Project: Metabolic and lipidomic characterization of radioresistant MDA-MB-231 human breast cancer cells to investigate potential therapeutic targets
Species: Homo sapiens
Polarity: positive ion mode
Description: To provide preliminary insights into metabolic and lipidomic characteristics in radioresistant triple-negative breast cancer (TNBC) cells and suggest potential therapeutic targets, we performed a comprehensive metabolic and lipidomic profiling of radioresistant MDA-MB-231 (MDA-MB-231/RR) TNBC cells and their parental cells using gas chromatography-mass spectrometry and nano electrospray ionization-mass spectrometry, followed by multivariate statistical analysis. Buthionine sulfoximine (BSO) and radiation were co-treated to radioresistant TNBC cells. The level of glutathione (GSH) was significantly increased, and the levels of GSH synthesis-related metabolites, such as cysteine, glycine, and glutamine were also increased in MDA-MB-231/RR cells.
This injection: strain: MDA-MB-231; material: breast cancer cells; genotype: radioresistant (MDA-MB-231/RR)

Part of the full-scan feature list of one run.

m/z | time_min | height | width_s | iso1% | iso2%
782.9 | 1.25 | 2.4e4 | 2 | 76 | -
565.1 | 1.25 | 2.3e4 | 7 | - | -
1039.5 | 1.25 | 2.0e4 | 8 | - | -
799.8 | 1.25 | 3.7e4 | 4 | - | -
792.4 | 1.25 | 3.1e4 | 7 | - | -
769.2 | 1.25 | 2.9e4 | 1 | - | -
773.3 | 1.25 | 2.5e4 | 11 | - | -
1039.3 | 1.25 | 2.4e4 | 3 | - | -
721.4 | 1.25 | 2.3e4 | 8 | - | -
564.8 | 1.25 | 2.3e4 | 9 | - | -
823.2 | 1.25 | 2.2e4 | 3 | - | -
794.5 | 1.25 | 2.1e4 | 15 | - | -
821.5 | 1.25 | 2.0e4 | 4 | - | -
596.5 | 1.25 | 2.1e4 | 3 | - | -
894.9 | 1.25 | 2.4e4 | 2 | - | -
575.1 | 1.25 | 2.3e4 | 3 | - | -
778.4 | 1.25 | 2.2e4 | 3 | - | -
564.4 | 1.25 | 2.1e4 | 2 | - | -
833.9 | 1.26 | 3.0e4 | 4 | - | -
796.4 | 1.26 | 2.7e4 | 8 | - | -
921.7 | 1.26 | 2.1e4 | 1 | - | -
585.4 | 1.26 | 4.3e4 | 1 | - | -
799.0 | 1.26 | 3.6e4 | 4 | - | -
796.7 | 1.26 | 2.8e4 | 11 | - | -
986.5 | 1.26 | 2.6e4 | 5 | - | -
612.3 | 1.26 | 2.6e4 | 5 | - | -
733.5 | 1.26 | 3.0e4 | 5 | - | -
623.3 | 1.26 | 3.0e4 | 9 | - | -
718.6 | 1.26 | 2.4e4 | 2 | - | -
671.3 | 1.26 | 2.1e4 | 3 | - | -
747.7 | 1.26 | 2.0e4 | 2 | - | -
532.2 | 1.26 | 4.2e4 | 4 | - | -
592.4 | 1.26 | 3.8e4 | 5 | - | -
1013.9 | 1.26 | 3.4e4 | 2 | - | -
813.5 | 1.26 | 2.6e4 | 9 | - | -
615.9 | 1.26 | 2.0e4 | 8 | - | -
687.1 | 1.26 | 2.9e4 | 11 | - | -
798.6 | 1.26 | 2.8e4 | 2 | - | -
721.6 | 1.26 | 2.6e4 | 1 | - | -
639.4 | 1.26 | 2.5e4 | 12 | - | -
